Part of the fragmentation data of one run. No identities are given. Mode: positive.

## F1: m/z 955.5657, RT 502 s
122.100 | 214
122.928 | 186
134.122 | 186
143.100 | 178
226.951 | 155
242.925 | 194
249.936 | 155
252.889 | 151
270.973 | 159
292.194 | 182
316.076 | 159
405.984 | 174
420.875 | 174
447.914 | 159
478.163 | 155
483.045 | 155
505.737 | 163
538.409 | 178
565.426 | 190
580.437 | 155
621.354 | 174
667.598 | 166
831.362 | 155
887.543 | 155
900.599 | 170
952.697 | 159
953.675 | 313
955.571 | 999

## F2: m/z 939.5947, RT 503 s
215.043 | 35
216.932 | 40
219.175 | 93
243.101 | 40
249.143 | 35
265.956 | 48
272.085 | 33
273.051 | 35
273.166 | 34
277.178 | 33
277.201 | 33
291.887 | 34
301.196 | 34
374.158 | 44
403.961 | 38
446.243 | 34
471.203 | 33
539.294 | 36
632.383 | 54
653.546 | 36
661.401 | 35
662.398 | 40
693.368 | 37
861.294 | 33
911.147 | 32
937.625 | 43
937.683 | 41
939.591 | 999

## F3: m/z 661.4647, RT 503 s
161.064 | 72
167.033 | 84
172.121 | 93
173.138 | 72
225.075 | 291
243.081 | 85
251.058 | 126
265.070 | 90
325.091 | 125
327.069 | 125
377.194 | 148
383.142 | 172
439.210 | 137
440.204 | 170
444.311 | 75
445.331 | 81
494.087 | 76
495.270 | 472
507.363 | 79
549.336 | 215
550.343 | 81
551.329 | 151
601.436 | 128
601.479 | 106
602.444 | 110
613.052 | 82
659.625 | 73
661.462 | 999

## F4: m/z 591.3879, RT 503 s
121.069 | 406
122.069 | 381
135.004 | 423
149.059 | 720
163.032 | 406
166.096 | 398
167.067 | 711
168.069 | 618
173.083 | 423
185.077 | 787
195.070 | 762
209.121 | 423
211.072 | 415
213.077 | 999
229.078 | 533
309.315 | 398
367.137 | 508
479.258 | 804
481.276 | 880
487.322 | 398
533.381 | 948
546.133 | 406
553.370 | 440
588.399 | 466
588.548 | 626
589.396 | 567
589.430 | 965
589.708 | 449

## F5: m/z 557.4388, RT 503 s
111.024 | 73
129.984 | 63
130.005 | 76
175.959 | 79
268.045 | 71
271.055 | 81
283.271 | 64
284.979 | 64
293.696 | 88
296.952 | 76
302.060 | 64
311.282 | 76
372.824 | 78
379.820 | 76
399.254 | 64
422.093 | 61
431.868 | 79
443.887 | 79
445.247 | 74
454.246 | 83
491.220 | 61
499.339 | 66
510.852 | 85
514.471 | 71
554.373 | 79
554.567 | 61
555.371 | 137
557.438 | 999

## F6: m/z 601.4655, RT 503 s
111.123 | 149
147.872 | 143
155.066 | 137
158.968 | 134
254.249 | 140
265.140 | 137
275.038 | 125
283.271 | 156
309.907 | 115
311.304 | 137
322.166 | 121
338.223 | 115
342.165 | 115
359.234 | 140
365.139 | 171
421.249 | 137
468.291 | 118
506.794 | 112
515.356 | 134
517.350 | 125
580.738 | 152
598.406 | 268
598.859 | 118
599.351 | 171
599.406 | 149
599.466 | 125
599.887 | 131
601.466 | 999

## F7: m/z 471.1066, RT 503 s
115.842 | 249
116.054 | 273
123.118 | 205
146.096 | 283
172.114 | 999
173.121 | 180
174.108 | 395
184.893 | 156
185.893 | 156
188.027 | 180
213.008 | 175
227.161 | 258
269.272 | 161
282.277 | 171
286.024 | 234
288.039 | 244
289.902 | 185
290.763 | 146
378.777 | 224
409.174 | 190
415.349 | 146
432.220 | 258
467.288 | 146
468.283 | 180
469.291 | 253
469.394 | 814
469.459 | 205
471.102 | 273

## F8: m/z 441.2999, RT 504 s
107.967 | 745
129.989 | 682
142.921 | 412
163.017 | 999
184.983 | 745
189.013 | 713
224.779 | 159
230.013 | 729
315.174 | 634
319.226 | 793
347.201 | 808
352.674 | 793
353.187 | 777
354.175 | 936
361.263 | 476
368.188 | 79
371.158 | 380
374.297 | 650
426.056 | 269
433.359 | 380
438.230 | 713

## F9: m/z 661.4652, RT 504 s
133.063 | 107
161.062 | 287
179.069 | 95
189.058 | 81
207.067 | 137
225.076 | 581
226.082 | 114
265.070 | 92
327.080 | 217
363.170 | 94
377.191 | 130
383.142 | 336
384.131 | 88
437.219 | 132
439.208 | 314
489.319 | 167
490.324 | 82
495.267 | 467
496.274 | 143
549.337 | 245
550.330 | 107
551.331 | 343
552.326 | 136
601.443 | 204
602.449 | 167
607.391 | 122
659.507 | 95
661.470 | 999

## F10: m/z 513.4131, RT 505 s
105.032 | 63
123.121 | 49
129.982 | 50
164.119 | 55
167.065 | 62
174.934 | 42
224.881 | 42
226.948 | 95
238.980 | 46
253.279 | 51
281.866 | 41
284.120 | 44
312.798 | 44
322.360 | 49
335.845 | 59
353.401 | 67
359.212 | 42
364.027 | 41
409.352 | 63
427.307 | 50
429.313 | 73
443.264 | 55
447.388 | 57
456.915 | 49
472.709 | 44
511.353 | 46
511.429 | 58
513.413 | 999

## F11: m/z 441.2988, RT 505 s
120.057 | 999
140.991 | 892
173.073 | 731
184.896 | 500
195.969 | 89
199.004 | 767
217.053 | 678
222.022 | 660
281.115 | 820
311.290 | 571
315.147 | 518
315.171 | 660
316.171 | 785
317.142 | 606
343.220 | 856
345.654 | 820
352.694 | 660
371.149 | 606
371.182 | 749
372.175 | 500
375.138 | 660
385.290 | 660
393.324 | 446
410.238 | 749
438.796 | 571
439.521 | 696

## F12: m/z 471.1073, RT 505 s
108.029 | 136
116.053 | 84
129.989 | 101
134.092 | 74
142.938 | 93
145.962 | 87
158.969 | 111
172.117 | 268
173.120 | 76
177.956 | 78
180.022 | 78
184.884 | 78
197.119 | 93
197.978 | 87
259.788 | 76
279.898 | 109
295.035 | 76
311.314 | 80
318.800 | 101
360.337 | 80
384.177 | 76
388.822 | 87
418.666 | 74
427.290 | 76
469.294 | 82
469.385 | 999
469.452 | 91
471.105 | 183

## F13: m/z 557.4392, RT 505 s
118.092 | 178
123.114 | 216
175.838 | 165
205.075 | 203
216.034 | 144
247.914 | 144
257.248 | 207
266.998 | 144
270.280 | 165
277.095 | 144
297.296 | 157
311.128 | 161
311.307 | 190
317.022 | 203
387.195 | 216
437.376 | 174
444.937 | 144
455.733 | 169
473.328 | 195
474.355 | 178
498.397 | 190
554.363 | 542
554.585 | 178
554.878 | 233
555.321 | 203
555.428 | 152
555.474 | 152
557.441 | 999

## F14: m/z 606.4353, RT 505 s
145.102 | 178
151.102 | 197
156.101 | 182
173.133 | 171
216.130 | 279
219.099 | 204
224.100 | 193
238.239 | 182
240.956 | 200
262.135 | 212
276.163 | 464
304.152 | 282
308.165 | 193
320.879 | 204
322.163 | 999
323.163 | 249
324.178 | 171
371.155 | 223
374.282 | 189
434.293 | 286
434.322 | 200
493.298 | 200
603.406 | 290
603.442 | 279
603.891 | 182
604.420 | 175
604.905 | 234
606.443 | 208

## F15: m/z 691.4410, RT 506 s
133.062 | 101
189.092 | 94
205.085 | 535
222.992 | 92
233.080 | 249
251.094 | 658
252.090 | 146
253.098 | 82
265.969 | 119
269.100 | 151
311.290 | 92
325.165 | 225
347.150 | 90
383.140 | 88
403.213 | 107
519.289 | 105
520.292 | 100
571.382 | 100
579.306 | 94
581.367 | 82
631.418 | 228
632.428 | 230
633.427 | 81
687.443 | 119
688.448 | 491
689.475 | 197
689.522 | 174
691.442 | 999

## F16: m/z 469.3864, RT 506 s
99.857 | 67
116.056 | 106
128.142 | 68
129.991 | 42
172.116 | 110
174.114 | 48
179.073 | 49
191.057 | 42
197.972 | 41
219.092 | 56
227.062 | 39
243.306 | 38
247.873 | 43
254.820 | 41
271.255 | 34
281.809 | 66
285.022 | 38
318.657 | 71
333.278 | 51
353.105 | 49
400.222 | 53
417.379 | 38
431.009 | 72
461.263 | 66
466.536 | 32
467.302 | 30
467.560 | 128
469.388 | 999

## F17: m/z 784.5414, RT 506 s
106.066 | 49
107.016 | 33
107.073 | 45
122.097 | 999
123.096 | 228
124.090 | 108
124.110 | 36
226.953 | 106
349.244 | 33
372.006 | 31
439.194 | 61
453.284 | 31
495.264 | 125
496.269 | 34
551.323 | 71
552.349 | 31
607.389 | 67
608.394 | 57
663.460 | 38
685.434 | 48
697.247 | 39
781.517 | 41

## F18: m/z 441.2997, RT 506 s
115.057 | 840
129.056 | 507
142.957 | 492
246.096 | 478
262.045 | 348
311.289 | 449
315.155 | 507
325.153 | 478
352.678 | 507
353.681 | 855
371.172 | 550
372.155 | 782
408.253 | 594
412.199 | 348
439.350 | 246
441.298 | 999

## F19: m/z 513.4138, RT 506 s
112.121 | 201
118.871 | 206
122.099 | 171
132.990 | 162
154.091 | 176
166.833 | 69
172.095 | 196
172.116 | 137
177.836 | 225
184.888 | 181
185.891 | 186
186.885 | 171
261.781 | 181
265.795 | 186
307.110 | 78
310.079 | 162
312.291 | 157
319.229 | 191
409.754 | 157
416.270 | 240
431.794 | 152
497.273 | 176
510.011 | 260
510.861 | 181
511.271 | 152
511.806 | 157
511.842 | 299
513.414 | 999

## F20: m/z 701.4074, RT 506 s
158.966 | 638
163.009 | 583
183.063 | 555
184.907 | 486
197.969 | 527
225.944 | 500
226.915 | 486
226.953 | 999
271.986 | 527
294.180 | 638
303.182 | 680
311.314 | 652
312.297 | 486
313.865 | 541
330.214 | 555
345.257 | 624
362.926 | 527
452.818 | 694
530.346 | 513
613.017 | 569
632.922 | 652
664.952 | 597
675.504 | 611
686.421 | 569
697.452 | 541
698.974 | 624
699.382 | 541
701.404 | 971

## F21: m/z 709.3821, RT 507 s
129.987 | 433
133.087 | 362
147.125 | 346
158.961 | 354
160.075 | 456
226.951 | 362
371.160 | 519
383.135 | 716
384.144 | 346
439.212 | 904
440.208 | 496
471.316 | 362
487.188 | 354
495.271 | 850
496.265 | 464
551.331 | 440
552.337 | 999
607.396 | 543
617.480 | 346
663.444 | 456
664.457 | 480
674.423 | 401
687.456 | 598
693.331 | 425
694.328 | 346
695.332 | 385
707.464 | 614
709.382 | 850

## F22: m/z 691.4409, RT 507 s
159.083 | 144
161.098 | 119
177.090 | 147
187.076 | 227
205.086 | 362
210.078 | 111
223.098 | 144
233.082 | 169
251.092 | 639
252.095 | 196
265.971 | 97
269.101 | 580
307.156 | 117
317.167 | 103
325.161 | 140
403.209 | 111
459.263 | 160
519.292 | 233
572.418 | 114
579.309 | 159
628.441 | 103
631.413 | 423
632.422 | 250
687.439 | 370
688.450 | 533
689.486 | 169
689.518 | 161
691.438 | 999

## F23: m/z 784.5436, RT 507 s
106.065 | 55
107.073 | 55
120.847 | 30
122.097 | 999
123.096 | 155
124.088 | 131
125.107 | 39
439.205 | 58
495.262 | 75
551.338 | 32
608.395 | 30
781.529 | 39

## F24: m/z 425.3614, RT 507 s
164.923 | 89
186.879 | 114
187.939 | 111
201.784 | 95
212.174 | 120
214.013 | 111
258.033 | 120
282.069 | 108
289.827 | 71
289.884 | 40
294.190 | 74
298.191 | 135
309.210 | 166
311.299 | 74
357.148 | 120
376.672 | 34
376.854 | 25
377.762 | 46
380.246 | 68
395.291 | 58
412.983 | 80
425.363 | 999

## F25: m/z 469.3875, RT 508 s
116.052 | 679
129.992 | 268
130.998 | 343
149.172 | 291
172.117 | 999
173.121 | 522
174.111 | 261
184.901 | 358
205.984 | 224
208.081 | 283
210.066 | 328
215.113 | 149
218.065 | 291
224.036 | 209
268.022 | 224
279.887 | 298
285.012 | 246
301.178 | 209
311.306 | 283
355.138 | 149
404.449 | 179
422.955 | 276
425.337 | 224
426.191 | 261
442.760 | 455
467.309 | 343
467.387 | 224
469.391 | 813

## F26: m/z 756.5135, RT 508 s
175.965 | 58
197.980 | 53
250.177 | 53
269.105 | 72
316.890 | 58
332.153 | 67
335.067 | 68
423.194 | 60
451.138 | 64
490.198 | 61
523.235 | 51
535.321 | 61
600.008 | 60
632.451 | 66
633.445 | 65
647.431 | 57
656.322 | 87
683.446 | 54
685.430 | 383
686.444 | 182
687.454 | 66
695.344 | 169
696.348 | 300
697.358 | 87
711.378 | 472
712.380 | 999
713.389 | 350
714.378 | 170

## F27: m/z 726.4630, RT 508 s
685.436 | 999
686.438 | 432
687.441 | 124

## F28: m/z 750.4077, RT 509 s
653.321 | 34
655.321 | 41
685.432 | 52
693.351 | 170
694.354 | 76
695.349 | 82
696.353 | 55
709.381 | 999
710.385 | 480
711.383 | 478
712.382 | 188
713.390 | 33

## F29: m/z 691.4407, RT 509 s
123.870 | 71
131.088 | 154
141.070 | 75
159.081 | 255
163.075 | 100
177.093 | 107
187.076 | 502
189.093 | 144
205.087 | 400
215.069 | 81
223.100 | 150
233.082 | 438
234.089 | 99
251.091 | 896
252.092 | 130
269.103 | 464
325.161 | 203
459.275 | 73
515.310 | 79
519.295 | 246
580.307 | 73
631.417 | 273
632.430 | 184
633.439 | 74
687.443 | 183
688.448 | 494
689.460 | 175
691.440 | 999

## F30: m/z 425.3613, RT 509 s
140.144 | 213
168.981 | 250
181.089 | 361
224.022 | 398
226.124 | 314
279.339 | 342
311.289 | 426
353.127 | 231
361.888 | 296
423.214 | 259
425.365 | 999

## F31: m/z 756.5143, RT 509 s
265.959 | 67
271.101 | 58
272.107 | 85
273.069 | 56
275.094 | 52
331.143 | 58
335.068 | 99
386.192 | 49
491.189 | 63
492.205 | 58
507.204 | 52
632.428 | 68
652.977 | 55
656.334 | 69
680.322 | 50
685.444 | 282
686.439 | 230
691.439 | 75
695.343 | 64
696.065 | 52
696.340 | 164
697.349 | 109
711.376 | 392
712.380 | 999
713.386 | 416
714.388 | 136
754.606 | 54
756.513 | 80

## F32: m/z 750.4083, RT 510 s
387.214 | 32
487.184 | 35
653.319 | 75
685.440 | 52
693.352 | 225
694.354 | 114
695.352 | 93
696.352 | 45
709.384 | 999
710.387 | 411
711.384 | 420
712.388 | 206
713.388 | 49

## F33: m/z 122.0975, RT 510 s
106.067 | 853
107.058 | 658
107.064 | 378
107.076 | 999
120.088 | 585
122.095 | 633

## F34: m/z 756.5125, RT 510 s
158.964 | 52
219.093 | 51
226.964 | 130
290.160 | 52
301.027 | 48
320.155 | 50
360.139 | 45
387.204 | 118
489.193 | 45
490.185 | 45
496.290 | 54
523.235 | 54
639.295 | 75
647.450 | 48
656.321 | 86
657.331 | 53
685.436 | 269
686.445 | 276
687.444 | 102
695.344 | 131
696.351 | 207
697.339 | 106
711.382 | 351
712.385 | 999
713.387 | 324
713.450 | 51
714.394 | 44
715.385 | 63

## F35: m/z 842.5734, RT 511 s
135.092 | 169
150.047 | 209
158.962 | 172
160.098 | 206
173.097 | 165
175.133 | 179
176.146 | 364
177.141 | 223
178.116 | 165
182.189 | 432
184.113 | 179
185.103 | 219
217.088 | 196
226.949 | 283
254.156 | 283
272.161 | 175
282.146 | 192
283.141 | 162
300.159 | 219
316.222 | 175
346.167 | 344
350.168 | 172
476.012 | 179
500.301 | 162
501.328 | 182
731.452 | 165
782.568 | 230
842.572 | 999

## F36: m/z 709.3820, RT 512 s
122.026 | 236
133.087 | 258
251.029 | 242
324.088 | 252
371.161 | 376
383.132 | 328
412.337 | 285
432.333 | 242
439.211 | 666
495.263 | 999
496.262 | 575
497.273 | 370
507.149 | 242
551.330 | 870
553.341 | 263
607.400 | 387
608.398 | 392
611.654 | 242
631.428 | 236
643.376 | 236
663.467 | 564
669.472 | 242
687.498 | 387
688.463 | 306
693.361 | 376
705.508 | 365
707.494 | 252
709.388 | 634

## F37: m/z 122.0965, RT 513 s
106.065 | 999
107.070 | 656
108.075 | 427
122.100 | 595

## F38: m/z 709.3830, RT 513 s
124.125 | 355
145.047 | 295
173.135 | 307
197.977 | 283
308.182 | 301
344.414 | 361
356.298 | 301
371.163 | 385
383.141 | 710
406.473 | 289
439.199 | 644
447.273 | 277
458.071 | 331
495.270 | 620
496.273 | 397
523.875 | 283
551.334 | 782
552.356 | 518
586.450 | 295
607.379 | 999
608.390 | 337
663.454 | 379
664.455 | 277
706.483 | 361
706.574 | 289
707.420 | 313
707.489 | 433
709.387 | 349

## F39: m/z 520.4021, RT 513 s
97.051 | 316
121.103 | 389
123.094 | 375
135.101 | 360
161.066 | 323
161.083 | 345
163.112 | 441
167.141 | 382
181.118 | 338
184.892 | 382
190.120 | 654
191.106 | 999
225.089 | 353
227.911 | 353
232.137 | 639
236.175 | 345
250.142 | 955
251.144 | 360
259.121 | 389
270.311 | 345
271.310 | 309
281.044 | 411
296.152 | 977
408.273 | 639
409.272 | 323
477.492 | 367
505.544 | 345
517.377 | 330

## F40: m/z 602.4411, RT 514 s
135.040 | 79
147.011 | 77
147.947 | 67
161.060 | 467
162.065 | 108
179.070 | 366
181.979 | 66
189.054 | 150
207.067 | 514
225.076 | 999
299.155 | 87
321.126 | 113
333.186 | 74
378.194 | 84
433.257 | 173
434.272 | 91
437.211 | 95
488.290 | 181
488.323 | 70
490.307 | 205
491.314 | 131
493.274 | 77
494.279 | 84
545.377 | 387
546.383 | 66
599.879 | 73
600.428 | 204
602.438 | 558

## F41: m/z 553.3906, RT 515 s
128.069 | 149
130.000 | 166
148.936 | 146
162.945 | 136
163.126 | 120
255.090 | 126
266.961 | 113
268.263 | 149
296.328 | 285
298.349 | 136
313.198 | 110
344.902 | 116
357.188 | 106
420.013 | 126
440.735 | 143
458.497 | 143
505.226 | 106
507.241 | 133
508.434 | 129
518.341 | 126
525.024 | 123
536.247 | 110
550.628 | 329
551.199 | 110
551.360 | 375
551.636 | 305
551.830 | 146
553.391 | 999

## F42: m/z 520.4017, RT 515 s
149.094 | 613
151.072 | 559
160.080 | 480
172.118 | 626
183.063 | 480
184.890 | 626
185.018 | 413
186.885 | 533
190.124 | 493
204.135 | 493
237.158 | 706
240.140 | 506
249.231 | 653
250.149 | 999
251.151 | 400
252.876 | 440
351.203 | 586
371.146 | 413
374.358 | 373
385.210 | 666
407.258 | 519
409.272 | 426
430.293 | 480
447.290 | 440
448.225 | 413
517.361 | 559
518.366 | 546
520.396 | 679

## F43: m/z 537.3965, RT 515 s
169.198 | 268
170.966 | 229
182.893 | 218
184.886 | 218
197.977 | 240
199.090 | 218
201.021 | 234
250.168 | 279
250.873 | 262
280.190 | 290
281.047 | 240
282.277 | 251
285.812 | 262
296.160 | 223
299.060 | 240
340.995 | 279
351.251 | 206
357.275 | 212
363.198 | 223
394.219 | 206
415.048 | 229
448.284 | 212
497.275 | 335
498.284 | 206
520.559 | 206
535.270 | 212
535.307 | 218
537.400 | 999

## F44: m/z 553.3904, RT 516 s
130.986 | 188
155.108 | 192
158.961 | 168
171.068 | 213
192.110 | 164
197.973 | 233
200.861 | 205
217.839 | 205
224.934 | 197
225.191 | 156
249.127 | 176
311.317 | 180
312.298 | 156
333.274 | 180
365.189 | 156
374.913 | 160
425.855 | 188
466.244 | 160
474.250 | 180
526.330 | 168
530.158 | 180
539.987 | 164
547.450 | 201
550.629 | 520
550.710 | 180
551.365 | 442
551.629 | 405
553.390 | 999

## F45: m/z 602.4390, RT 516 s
107.086 | 252
137.098 | 107
138.938 | 107
151.042 | 120
154.086 | 112
161.059 | 298
179.068 | 285
197.081 | 138
207.067 | 250
221.767 | 114
225.077 | 999
281.147 | 188
321.113 | 173
321.136 | 169
376.175 | 169
399.282 | 127
433.256 | 217
481.834 | 114
488.379 | 125
489.352 | 120
490.310 | 397
491.314 | 175
493.280 | 149
545.384 | 215
546.379 | 149
598.890 | 110
600.426 | 230
602.441 | 944

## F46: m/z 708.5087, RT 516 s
160.973 | 184
184.107 | 179
203.070 | 193
243.940 | 184
290.203 | 184
295.944 | 179
301.223 | 197
324.894 | 215
335.873 | 211
346.171 | 202
360.133 | 193
363.180 | 211
383.129 | 439
439.198 | 229
440.204 | 233
492.279 | 206
495.265 | 999
496.266 | 305
497.281 | 184
551.329 | 461
552.331 | 363
554.387 | 193
607.383 | 300
663.466 | 322
669.443 | 184
705.504 | 278
706.391 | 188
706.513 | 430

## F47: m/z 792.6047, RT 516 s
123.092 | 197
129.101 | 205
130.160 | 999
131.163 | 380
133.069 | 174
158.967 | 209
164.918 | 194
179.108 | 194
182.057 | 186
226.954 | 294
283.961 | 178
300.147 | 182
496.235 | 178
497.273 | 201
553.319 | 174
559.323 | 240
619.352 | 190
669.507 | 174
672.476 | 201
685.452 | 248
686.435 | 174
699.387 | 197
709.378 | 310
710.390 | 190
711.386 | 349
724.323 | 205
729.520 | 248
790.548 | 349

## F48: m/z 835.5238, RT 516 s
106.956 | 116
154.051 | 136
158.911 | 121
158.964 | 164
166.080 | 141
171.065 | 205
171.100 | 118
172.111 | 288
173.079 | 999
174.081 | 241
174.131 | 270
175.125 | 313
176.145 | 128
226.956 | 378
252.880 | 108
277.114 | 146
278.109 | 108
355.067 | 141
415.038 | 103
422.269 | 108
430.298 | 105
447.202 | 103
493.242 | 126
495.278 | 105
676.420 | 105
685.443 | 164
751.445 | 105
796.478 | 128

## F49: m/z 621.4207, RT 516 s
129.982 | 154
190.840 | 140
191.906 | 147
198.992 | 192
226.960 | 140
260.118 | 133
261.919 | 171
294.047 | 129
297.209 | 154
311.298 | 335
330.913 | 136
340.169 | 140
341.341 | 150
350.939 | 206
394.690 | 178
401.285 | 133
450.280 | 147
467.301 | 217
551.355 | 147
551.392 | 147
553.291 | 140
584.731 | 147
586.364 | 178
618.433 | 224
618.603 | 143
619.412 | 293
619.907 | 136
621.417 | 999

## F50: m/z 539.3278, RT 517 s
99.913 | 74
129.992 | 68
135.013 | 70
149.044 | 71
167.920 | 83
183.101 | 67
184.890 | 71
215.090 | 71
281.052 | 101
282.282 | 76
309.119 | 148
350.965 | 73
372.978 | 70
383.214 | 67
385.152 | 127
392.101 | 83
403.206 | 77
441.217 | 412
442.224 | 197
497.198 | 116
497.280 | 999
498.215 | 71
498.281 | 956
499.287 | 71
500.295 | 77
537.355 | 156
537.387 | 108
539.335 | 197

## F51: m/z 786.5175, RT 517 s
107.074 | 101
122.097 | 999
123.100 | 129
124.086 | 196
199.147 | 48
226.951 | 72
254.156 | 78
272.160 | 48
284.170 | 55
300.158 | 60
319.180 | 56
328.160 | 48
346.166 | 135
364.171 | 57
383.143 | 51
439.207 | 76
495.264 | 89
498.264 | 65
551.329 | 144
554.347 | 71
555.344 | 48
607.393 | 50
614.365 | 47
615.371 | 52
685.400 | 53
726.496 | 150
727.484 | 47
786.512 | 450

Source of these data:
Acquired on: maXis
Study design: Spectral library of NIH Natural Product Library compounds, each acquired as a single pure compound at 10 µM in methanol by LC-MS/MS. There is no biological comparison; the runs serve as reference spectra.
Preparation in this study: Compounds diluted from 10 mM DMSO stock to 10 µM in methanol; Kinetex C18 column, 7 min water-acetonitrile gradient with 0.1% formic acid; maXis qTOF, positive ESI, data-dependent MS/MS.
Method: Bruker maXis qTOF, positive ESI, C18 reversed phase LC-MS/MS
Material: natural product library compound MLS001141389
Run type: standard
Dataset: NIH Natural Products Library
MassIVE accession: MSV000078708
